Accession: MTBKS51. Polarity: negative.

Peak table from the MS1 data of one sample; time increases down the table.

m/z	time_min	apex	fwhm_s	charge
185.866	17.22	6.1e0	5	-
325.182	17.23	3.8e1	4	-
698.498	17.23	1.6e1	5	-
321.214	17.23	8.1e0	5	-
682.539	17.23	2.1e1	5	-
637.149	17.23	1.7e1	5	-
182.987	17.23	1.5e1	12	-
751.602	17.23	1.0e1	4	-
757.446	17.23	6.1e0	4	-
232.819	17.24	1.0e1	3	-
142.932	17.25	6.1e0	4	-
120.897	17.26	1.7e1	6	-
655.455	17.26	1.7e1	3	-
759.585	17.26	1.0e1	3	-
452.345	17.27	4.6e1	3	-
713.170	17.27	3.7e1	8	-
263.161	17.27	3.2e1	6	-
184.867	17.27	2.5e1	5	-
201.857	17.28	2.9e1	18	-
600.372	17.28	7.1e0	5	-
197.859	17.28	1.4e1	8	-
162.840	17.28	1.1e1	6	-
789.200	17.28	8.1e0	3	-
132.899	17.29	2.1e1	8	-
222.841	17.29	1.8e1	8	-
453.346	17.29	1.4e1	8	-
755.559	17.29	1.1e1	5	-
485.285	17.30	4.5e1	8	-
689.471	17.30	1.0e1	5	-
741.515	17.30	9.7e0	4	-
805.172	17.30	7.2e0	5	-
731.481	17.30	6.1e0	3	-
691.534	17.31	4.4e1	6	-
466.338	17.31	3.7e1	6	-
684.490	17.31	2.5e1	6	-
132.870	17.31	1.7e1	9	-
701.481	17.31	1.3e1	5	-
532.366	17.32	6.1e0	4	-
1337.913	17.32	4.6e0	4	-
263.166	17.33	3.6e1	4	-
